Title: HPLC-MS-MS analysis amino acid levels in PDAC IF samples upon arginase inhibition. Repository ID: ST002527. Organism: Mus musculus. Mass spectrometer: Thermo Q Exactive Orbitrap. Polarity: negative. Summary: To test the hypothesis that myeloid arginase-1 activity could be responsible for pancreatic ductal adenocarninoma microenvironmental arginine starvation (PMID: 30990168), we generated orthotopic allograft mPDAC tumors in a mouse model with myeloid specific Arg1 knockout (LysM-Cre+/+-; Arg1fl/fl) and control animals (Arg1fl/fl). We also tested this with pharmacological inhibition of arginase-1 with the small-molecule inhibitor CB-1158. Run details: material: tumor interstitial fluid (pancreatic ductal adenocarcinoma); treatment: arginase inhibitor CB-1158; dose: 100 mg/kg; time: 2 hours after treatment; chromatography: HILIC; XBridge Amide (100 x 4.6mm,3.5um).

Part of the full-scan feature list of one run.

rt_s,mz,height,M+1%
524,147.043,5.3e5,-
524,164.039,4.5e5,-
524,133.731,3.4e5,-
524,89.002,3.3e5,-
524,132.303,3.3e5,-
524,409.163,2.9e5,-
524,116.046,2.4e5,-
524,146.870,1.9e5,-
524,145.228,1.8e5,-
524,274.025,1.5e5,-
524,260.058,1.2e5,-
524,293.099,1.2e5,-
524,267.072,8.6e4,-
524,244.014,7.3e4,-
524,303.060,7.2e4,-
524,269.212,5.6e4,-
524,129.032,4.7e4,-
524,116.025,3.8e4,-
525,151.056,4.9e5,-
525,134.049,4.4e5,-
525,315.081,3.9e5,-
525,168.028,3.6e5,-
525,228.049,3.1e5,-
525,331.055,2.9e5,-
525,279.233,2.7e5,24
525,308.992,2.3e5,-
525,337.058,1.8e5,-
525,244.023,1.7e5,-
525,112.040,1.4e5,-
525,145.225,7.8e4,-
525,118.017,7.4e4,-
525,336.063,5.8e4,-
525,145.680,5.6e4,-
525,259.062,5.2e4,-
527,72.993,3.8e5,-
527,133.175,2.7e5,-
527,331.128,2.2e5,-
527,107.066,1.3e5,-
527,488.162,1.1e5,-
527,187.025,9.1e4,-
527,192.104,4.4e4,-
527,265.068,4.3e4,-
528,389.133,3.7e5,-
528,116.047,3.0e5,-
528,402.165,2.7e5,-
528,132.961,2.2e5,-
528,133.003,1.5e5,-
528,471.152,1.4e5,-
528,301.065,1.2e5,-
528,132.696,1.1e5,-
528,361.102,9.2e4,-
528,82.030,8.3e4,-
528,314.097,6.5e4,-
528,100.040,5.9e4,-
528,217.083,5.0e4,-
528,394.144,4.7e4,-
530,193.035,7.5e5,6
530,133.732,2.5e5,-
530,145.014,1.5e5,-
530,131.989,1.4e5,-
530,89.417,1.3e5,-
530,75.022,1.2e5,-
530,317.039,9.6e4,-
530,279.035,8.8e4,-
530,132.740,8.5e4,-
530,130.039,7.3e4,-
530,171.078,7.1e4,-
530,330.071,6.4e4,-
530,159.011,5.2e4,-
531,236.988,2.9e5,-
531,189.040,2.5e5,-
531,156.028,2.2e5,-
531,133.026,2.1e5,-
531,133.069,2.1e5,-
531,235.992,8.3e4,-
531,313.113,8.3e4,-
531,144.045,7.9e4,-
531,136.043,7.0e4,-
531,192.023,6.3e4,-
531,116.929,4.6e4,-
531,325.042,3.8e4,-
533,109.041,7.2e5,-
533,209.030,3.8e5,-
533,136.037,3.4e5,-
533,227.065,3.0e5,-
533,258.038,2.5e5,-
533,132.998,1.8e5,-
533,89.016,1.8e5,-
533,347.086,1.4e5,-
533,134.895,1.3e5,-
533,429.105,1.3e5,-
533,291.131,1.2e5,-
533,287.050,1.0e5,-
533,300.081,8.6e4,-
533,316.056,8.5e4,-
533,282.252,8.2e4,-
533,479.093,7.0e4,-
533,398.074,7.0e4,-
533,360.118,6.7e4,-
533,181.039,5.9e4,-
533,84.046,5.3e4,-
533,213.017,5.1e4,-
533,215.046,4.8e4,-
533,118.999,4.6e4,-
533,222.111,3.4e4,-
534,89.022,5.9e5,-
534,125.036,3.3e5,-
534,146.059,2.8e5,-
534,115.040,2.7e5,-
534,110.985,2.0e5,-
534,243.039,2.0e5,-
534,88.988,2.0e5,-
534,132.995,1.8e5,-
534,312.143,9.8e4,-
534,139.045,9.4e4,-
534,304.044,8.8e4,-
534,74.042,8.6e4,-
534,296.052,8.5e4,-
534,329.087,8.1e4,-
534,303.023,6.8e4,-
534,125.900,6.7e4,-
534,135.971,6.2e4,-
534,98.967,5.9e4,-
534,97.041,5.4e4,-
534,119.025,4.2e4,-
534,74.017,4.2e4,-
534,119.030,4.1e4,-
534,230.007,3.5e4,-
535,89.034,2.1e5,-
535,88.850,1.0e5,-
535,133.334,1.0e5,-
535,89.199,9.7e4,-
535,386.063,8.3e4,-
535,140.012,7.2e4,-
535,116.025,4.9e4,-
535,126.031,4.8e4,-
535,222.098,3.6e4,-
535,138.020,3.5e4,-
537,238.892,4.9e5,-
537,394.161,2.8e5,-
537,78.959,9.1e4,-
537,185.057,5.4e4,-
538,325.175,2.2e5,-
538,92.035,1.5e5,-
538,289.068,1.2e5,-
538,210.065,7.4e4,-
538,363.130,7.0e4,-
538,127.015,6.5e4,-
538,474.147,6.4e4,-
538,213.049,5.7e4,-
538,173.095,5.2e4,-
538,169.877,5.0e4,-
538,185.082,4.6e4,-
538,94.991,4.1e4,-
538,121.032,4.1e4,-
538,218.006,3.8e4,-
540,215.082,4.9e5,-
540,114.020,3.6e5,-
540,261.108,2.9e5,-
540,203.067,2.8e5,-
540,351.119,2.6e5,-
540,78.959,2.4e5,-
540,137.097,1.6e5,-
540,217.079,1.4e5,-
540,296.038,1.3e5,-
540,349.104,1.2e5,-
540,162.079,1.1e5,-
540,358.214,1.0e5,-
540,389.075,9.5e4,-
540,132.043,7.4e4,-
540,208.986,7.0e4,-
540,167.878,5.6e4,-
540,190.046,5.5e4,-
540,123.020,5.2e4,-
540,179.357,5.0e4,-
540,149.995,4.9e4,-
540,189.051,4.5e4,-
540,130.059,2.5e4,-
541,113.036,7.4e5,-
541,135.096,4.9e5,-
541,180.102,4.1e5,-
541,89.002,2.9e5,-
541,343.186,2.4e5,-
541,354.201,2.3e5,-
541,115.040,2.1e5,-
541,397.174,1.6e5,-
541,311.159,1.5e5,-
541,226.996,1.5e5,-
541,142.999,1.0e5,-
541,274.104,1.0e5,-
541,186.038,9.5e4,-
541,95.025,9.5e4,-
541,349.115,7.7e4,-
541,130.081,7.7e4,-
541,312.026,7.3e4,-
541,94.981,6.9e4,-
541,218.140,6.4e4,-
541,138.104,6.3e4,-
541,242.101,3.1e4,-
543,105.039,4.8e5,-
